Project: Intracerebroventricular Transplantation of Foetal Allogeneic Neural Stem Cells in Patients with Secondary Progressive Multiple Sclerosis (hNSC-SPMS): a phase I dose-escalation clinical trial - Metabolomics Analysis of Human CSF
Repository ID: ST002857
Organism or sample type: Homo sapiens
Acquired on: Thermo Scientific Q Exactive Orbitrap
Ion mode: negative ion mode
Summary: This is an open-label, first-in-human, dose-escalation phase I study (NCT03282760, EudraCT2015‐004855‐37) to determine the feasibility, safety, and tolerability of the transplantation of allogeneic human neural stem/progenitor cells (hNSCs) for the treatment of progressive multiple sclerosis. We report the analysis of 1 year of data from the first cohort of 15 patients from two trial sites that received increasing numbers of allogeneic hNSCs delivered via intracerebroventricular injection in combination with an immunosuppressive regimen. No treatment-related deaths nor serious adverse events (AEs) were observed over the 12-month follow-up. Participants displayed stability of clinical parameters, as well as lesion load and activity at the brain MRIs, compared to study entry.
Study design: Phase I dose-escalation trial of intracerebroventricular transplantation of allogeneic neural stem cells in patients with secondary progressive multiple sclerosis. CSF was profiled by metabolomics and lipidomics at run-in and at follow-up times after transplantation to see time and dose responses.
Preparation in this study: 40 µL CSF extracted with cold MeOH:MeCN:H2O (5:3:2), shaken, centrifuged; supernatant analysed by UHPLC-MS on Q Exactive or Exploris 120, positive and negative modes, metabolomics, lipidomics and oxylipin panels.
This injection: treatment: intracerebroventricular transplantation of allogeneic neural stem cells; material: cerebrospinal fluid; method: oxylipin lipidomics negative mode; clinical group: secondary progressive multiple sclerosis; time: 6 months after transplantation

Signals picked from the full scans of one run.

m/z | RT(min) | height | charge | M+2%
260.787 | 0.78 | 1.6e5 | - | -
132.899 | 0.78 | 1.5e5 | - | -
137.891 | 0.78 | 1.2e5 | - | -
151.873 | 0.78 | 1.2e5 | - | -
320.743 | 0.78 | 1.1e5 | - | -
438.657 | 0.78 | 8.8e4 | - | -
322.740 | 0.78 | 8.3e4 | - | -
496.615 | 0.78 | 7.3e4 | - | -
274.104 | 0.78 | 6.6e4 | - | -
436.659 | 0.78 | 6.0e4 | - | -
614.530 | 0.78 | 5.0e4 | - | -
318.745 | 0.78 | 4.4e4 | - | -
250.947 | 0.78 | 4.2e4 | - | -
440.654 | 0.78 | 4.1e4 | - | -
362.724 | 0.78 | 3.8e4 | - | -
154.868 | 0.79 | 2.7e5 | - | -
117.927 | 0.79 | 2.2e5 | - | -
250.954 | 0.79 | 1.9e5 | - | -
173.842 | 0.79 | 1.7e5 | - | -
175.839 | 0.79 | 1.6e5 | - | -
198.096 | 0.79 | 1.6e5 | - | -
147.937 | 0.79 | 1.4e5 | - | -
290.088 | 0.79 | 1.2e5 | - | -
467.749 | 0.79 | 1.0e5 | - | -
114.933 | 0.79 | 7.0e4 | - | -
178.833 | 0.79 | 7.0e4 | - | -
308.759 | 0.79 | 6.0e4 | - | -
380.698 | 0.79 | 5.8e4 | - | -
336.911 | 0.79 | 5.8e4 | - | -
644.688 | 0.79 | 5.6e4 | - | -
118.898 | 0.79 | 5.5e4 | - | -
368.861 | 0.79 | 5.2e4 | - | -
581.670 | 0.79 | 5.2e4 | - | -
552.577 | 0.79 | 5.0e4 | - | -
700.650 | 0.79 | 4.4e4 | - | -
162.977 | 0.79 | 4.2e4 | - | -
378.701 | 0.79 | 4.0e4 | - | -
523.711 | 0.79 | 9.6e4 | - | -
468.815 | 0.79 | 8.9e4 | - | -
252.951 | 0.79 | 8.2e4 | - | -
340.737 | 0.79 | 8.1e4 | - | -
118.926 | 0.79 | 7.9e4 | - | -
583.667 | 0.79 | 7.0e4 | - | -
584.733 | 0.79 | 7.0e4 | - | -
528.771 | 0.79 | 5.8e4 | - | -
554.574 | 0.79 | 5.8e4 | - | -
108.901 | 0.79 | 5.3e4 | - | -
640.515 | 0.79 | 4.9e4 | - | -
173.103 | 0.79 | 4.7e4 | - | -
224.819 | 0.79 | 4.4e4 | - | -
107.906 | 0.79 | 4.3e4 | - | -
259.022 | 0.79 | 3.9e4 | - | -
170.847 | 0.80 | 9.7e4 | - | -
526.774 | 0.80 | 9.4e4 | - | -
366.057 | 0.80 | 7.9e4 | - | -
169.833 | 0.80 | 7.4e4 | - | -
453.784 | 0.80 | 5.8e4 | - | -
177.859 | 0.80 | 5.7e4 | - | -
226.816 | 0.80 | 5.7e4 | - | -
407.794 | 0.80 | 5.2e4 | - | -
529.702 | 0.80 | 5.1e4 | - | -
168.849 | 0.80 | 5.1e4 | - | -
204.825 | 0.80 | 5.1e4 | - | -
352.898 | 0.80 | 5.0e4 | - | -
140.011 | 0.80 | 3.8e4 | - | -
202.828 | 0.80 | 3.6e4 | - | -
211.001 | 0.80 | 3.5e4 | - | -
353.858 | 0.81 | 1.6e5 | - | -
525.708 | 0.81 | 1.1e5 | - | -
408.859 | 0.81 | 9.4e4 | - | -
466.818 | 0.81 | 8.9e4 | - | -
527.705 | 0.81 | 8.3e4 | - | -
465.753 | 0.81 | 8.2e4 | - | -
586.730 | 0.81 | 7.6e4 | - | -
397.822 | 0.81 | 6.9e4 | - | -
180.859 | 0.81 | 6.1e4 | - | -
346.728 | 0.81 | 6.0e4 | - | -
524.777 | 0.81 | 5.7e4 | - | -
338.715 | 0.81 | 5.7e4 | - | -
469.746 | 0.81 | 5.6e4 | - | -
355.855 | 0.81 | 5.5e4 | - | -
470.812 | 0.81 | 4.9e4 | - | -
138.970 | 0.81 | 4.6e4 | - | -
149.934 | 0.81 | 4.4e4 | - | -
228.965 | 0.81 | 4.2e4 | - | -
521.714 | 0.81 | 4.2e4 | - | -
187.072 | 0.81 | 4.1e4 | - | -
409.791 | 0.81 | 4.0e4 | - | -
361.846 | 0.81 | 3.4e4 | - | -
457.778 | 0.81 | 3.3e4 | - | -
167.833 | 0.81 | 3.1e5 | - | -
168.831 | 0.81 | 1.3e5 | - | -
350.901 | 0.81 | 1.0e5 | - | -
337.867 | 0.81 | 9.8e4 | - | -
330.916 | 0.81 | 9.6e4 | - | -
277.912 | 0.81 | 9.1e4 | - | -
340.712 | 0.81 | 5.8e4 | - | -
582.735 | 0.81 | 5.0e4 | - | -
319.878 | 0.81 | 4.7e4 | - | -
412.729 | 0.81 | 4.5e4 | - | -
296.812 | 0.81 | 4.5e4 | - | -
191.928 | 0.81 | 4.2e4 | - | -
313.889 | 0.81 | 3.3e4 | - | -
341.710 | 0.81 | 3.1e4 | - | -
351.861 | 0.82 | 1.9e5 | - | -
166.835 | 0.82 | 1.8e5 | - | -
315.859 | 0.82 | 1.1e5 | - | -
410.856 | 0.82 | 1.0e5 | - | -
395.825 | 0.82 | 7.9e4 | - | -
182.906 | 0.82 | 7.8e4 | - | -
388.874 | 0.82 | 6.4e4 | - | -
234.869 | 0.82 | 5.4e4 | - | -
352.783 | 0.82 | 5.1e4 | - | -
339.863 | 0.82 | 4.8e4 | - | -
293.877 | 0.82 | 4.5e4 | - | -
219.863 | 0.82 | 4.0e4 | - | -
412.853 | 0.82 | 3.9e4 | - | -
330.801 | 0.82 | 3.1e4 | - | -
317.881 | 0.82 | 3.1e5 | - | -
235.918 | 0.82 | 3.0e5 | - | -
171.006 | 0.82 | 1.4e5 | - | -
181.838 | 0.82 | 1.3e5 | - | -
237.915 | 0.82 | 9.7e4 | - | -
251.863 | 0.82 | 9.1e4 | - | -
386.878 | 0.82 | 6.9e4 | - | -
216.855 | 0.82 | 6.3e4 | - | -
455.781 | 0.82 | 6.1e4 | - | -
184.903 | 0.82 | 5.3e4 | - | -
373.817 | 0.82 | 5.3e4 | - | -
375.814 | 0.82 | 4.4e4 | - | -
156.915 | 0.82 | 4.1e4 | - | -
295.874 | 0.82 | 3.5e4 | - | -
373.843 | 0.82 | 2.8e4 | - | -
328.919 | 0.83 | 1.4e5 | - | -
154.918 | 0.83 | 1.0e5 | - | -
253.860 | 0.83 | 7.2e4 | - | -
185.894 | 0.83 | 5.3e4 | - | -
359.849 | 0.83 | 4.4e4 | - | -
238.853 | 0.83 | 3.7e4 | - | -
192.917 | 0.83 | 3.7e4 | - | -
142.875 | 0.83 | 3.5e4 | - | -
350.786 | 0.83 | 3.4e4 | - | -
156.924 | 0.83 | 3.3e4 | - | -
255.858 | 0.83 | 3.3e4 | - | -
328.804 | 0.83 | 2.9e4 | - | -
161.849 | 0.83 | 1.7e5 | - | -
209.833 | 0.83 | 1.6e5 | - | -
129.866 | 0.83 | 1.3e5 | - | -
275.957 | 0.83 | 8.0e4 | - | -
161.875 | 0.83 | 6.4e4 | - | -
317.856 | 0.83 | 6.4e4 | - | -
294.824 | 0.83 | 6.2e4 | - | -
292.827 | 0.83 | 6.0e4 | - | -
165.843 | 0.83 | 5.9e4 | - | -
236.865 | 0.83 | 4.1e4 | - | -
187.891 | 0.83 | 2.8e4 | - | -
203.844 | 0.83 | 2.5e4 | - | -
419.804 | 0.83 | 2.3e4 | - | -
163.846 | 0.84 | 1.7e5 | - | -
141.867 | 0.84 | 7.1e4 | - | -
123.877 | 0.84 | 6.4e4 | - | -
143.864 | 0.84 | 3.9e4 | - | -
241.793 | 0.84 | 3.5e4 | - | -
169.834 | 0.84 | 2.8e4 | - | -
417.807 | 0.84 | 2.7e4 | - | -
255.197 | 0.84 | 2.4e4 | - | -
159.878 | 0.85 | 1.1e5 | - | -
286.862 | 0.85 | 4.1e4 | - | -
218.874 | 0.85 | 3.6e4 | - | -
228.903 | 0.85 | 3.4e4 | - | -
621.958 | 0.85 | 2.9e4 | - | -
164.926 | 0.85 | 2.2e4 | - | -
144.872 | 0.85 | 2.1e4 | - | -
159.859 | 0.85 | 7.0e4 | - | -
128.877 | 0.85 | 4.3e4 | - | -
187.873 | 0.85 | 3.6e4 | - | -
623.955 | 0.85 | 3.5e4 | - | -
198.889 | 0.85 | 3.4e4 | - | -
220.871 | 0.85 | 3.1e4 | - | -
189.870 | 0.85 | 3.0e4 | - | -
243.790 | 0.85 | 2.6e4 | - | -
296.891 | 0.85 | 2.6e4 | - | -
104.953 | 0.85 | 2.4e4 | - | -
241.181 | 0.85 | 2.4e4 | - | -
697.974 | 0.85 | 2.3e4 | - | -
215.868 | 0.86 | 6.4e4 | - | -
126.880 | 0.86 | 5.6e4 | - | -
199.873 | 0.86 | 4.7e4 | - | -
587.979 | 0.86 | 3.5e4 | - | -
221.834 | 0.86 | 3.5e4 | - | -
695.977 | 0.86 | 2.4e4 | - | -
223.831 | 0.86 | 2.3e4 | - | -
132.966 | 0.87 | 9.3e4 | - | -
134.963 | 0.87 | 3.2e4 | - | -
217.952 | 0.87 | 6.8e4 | - | -
130.050 | 0.88 | 3.2e5 | - | -
333.963 | 0.88 | 3.1e5 | - | -
122.893 | 0.88 | 3.0e5 | - | -
325.066 | 0.88 | 2.8e5 | - | -
365.136 | 0.88 | 2.8e5 | - | -
